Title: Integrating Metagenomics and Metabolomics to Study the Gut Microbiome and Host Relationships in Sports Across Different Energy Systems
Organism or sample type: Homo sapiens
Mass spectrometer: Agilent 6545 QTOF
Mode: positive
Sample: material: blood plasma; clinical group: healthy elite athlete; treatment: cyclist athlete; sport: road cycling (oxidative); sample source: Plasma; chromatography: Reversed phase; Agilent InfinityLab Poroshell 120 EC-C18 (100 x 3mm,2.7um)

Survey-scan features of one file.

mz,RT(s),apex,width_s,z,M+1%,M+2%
79.055,83,2.6e3,6,-,-,-
149.060,83,2.5e3,6,-,-,-
104.077,83,2.2e3,5,-,-,-
132.077,84,4.6e3,26,-,-,-
112.051,84,2.3e3,7,-,-,-
104.070,84,2.1e3,7,-,-,-
132.098,85,2.5e3,35,-,-,-
73.938,90,1.6e3,17,-,-,-
158.963,90,1.3e3,10,-,-,-
60.987,91,7.2e3,350,-,-,-
55.935,91,3.9e3,50,-,-,-
160.085,93,7.0e3,31,-,-,-
91.955,98,1.6e3,8,-,-,-
121.072,98,1.3e3,14,-,-,-
220.119,99,1.4e3,8,-,-,-
97.953,99,1.4e3,6,-,-,-
290.160,100,1.4e3,9,-,-,-
206.139,101,2.6e3,5,-,-,-
87.924,101,1.8e3,6,-,-,-
117.935,101,1.5e3,11,-,-,-
170.118,101,1.4e3,6,-,-,-
229.998,103,1.5e3,5,-,-,-
924.015,106,4.2e3,444,1,19,-
180.088,106,4.1e3,8,-,-,-
384.115,106,2.9e3,7,1,18,-
222.113,107,2.1e3,13,-,-,-
71.929,110,5.2e3,126,-,-,-
88.932,111,7.7e3,88,-,-,-
173.081,111,1.5e3,7,-,-,-
79.006,111,1.3e3,58,-,-,-
232.155,112,7.9e3,7,-,-,-
88.952,113,1.3e3,26,-,-,-
293.115,117,3.2e3,9,-,-,-
72.946,118,2.4e3,107,-,-,-
143.118,118,1.5e3,7,-,-,-
118.943,118,1.4e3,31,-,-,-
98.060,119,3.4e3,7,-,-,-
106.942,119,2.7e3,31,-,-,-
148.112,119,1.4e3,11,-,-,-
173.081,119,1.4e3,6,-,-,-
232.155,122,8.3e3,6,1,15,-
206.917,124,1.4e3,7,-,-,-
73.945,125,6.2e3,223,-,-,-
100.957,127,1.5e3,24,-,-,-
75.945,128,3.1e3,25,-,-,-
195.114,129,2.0e3,6,-,-,-
75.974,129,1.3e3,12,-,-,-
72.954,130,2.1e3,459,-,-,-
161.039,130,2.0e3,4,-,-,-
93.984,131,2.0e3,24,-,-,-
97.008,133,2.0e3,25,-,-,-
118.097,135,1.4e3,24,-,-,-
132.045,136,1.4e3,6,-,-,-
90.948,137,8.8e3,334,-,-,-
959.964,137,1.4e3,21,-,-,-
90.903,137,1.4e3,10,-,-,-
315.098,138,1.5e3,6,-,-,-
121.029,139,1.6e3,5,-,-,-
102.013,139,1.5e3,15,-,-,-
72.961,139,1.3e3,435,-,-,-
89.940,140,2.4e3,44,-,-,-
174.008,140,1.4e3,5,-,-,-
114.091,141,1.7e3,5,-,-,-
184.076,142,1.8e3,5,-,-,-
485.359,143,1.7e3,41,-,-,-
127.055,146,6.9e3,5,-,-,-
116.049,146,5.8e3,5,-,-,-
463.107,146,5.3e3,4,1,25,-
141.058,146,5.0e3,5,-,-,-
105.070,146,4.0e3,5,-,-,-
409.187,146,3.6e3,5,-,-,-
637.236,146,3.3e3,4,-,-,-
754.190,146,3.1e3,5,1,29,-
147.087,146,3.0e3,5,-,-,-
128.050,146,2.1e3,5,-,-,-
136.062,146,1.8e3,8,-,-,-
666.189,146,1.6e3,4,-,-,-
243.051,146,1.5e3,8,-,-,-
102.046,146,1.3e3,5,-,-,-
447.135,146,1.3e3,5,-,-,-
103.054,147,6.3e3,6,-,-,-
550.100,147,5.0e3,5,1,30,-
77.039,147,4.1e3,5,-,-,-
147.076,147,3.8e3,5,-,-,-
157.076,147,3.4e3,6,-,-,-
158.084,147,3.2e3,5,-,-,-
140.050,147,3.0e3,5,-,-,-
145.096,147,2.9e3,5,-,-,-
145.107,147,2.9e3,5,-,-,-
227.079,147,2.1e3,5,-,-,-
128.061,147,1.9e3,4,-,-,-
667.195,147,1.6e3,4,-,-,-
145.118,147,1.5e3,5,-,-,-
841.324,147,1.4e3,4,-,-,-
91.055,147,1.3e3,5,-,-,-
117.099,148,1.9e3,6,-,-,-
122.054,150,1.6e3,16,-,-,-
160.085,151,2.0e3,34,-,-,-
117.935,153,1.7e3,16,-,-,-
67.998,154,1.8e3,8,-,-,-
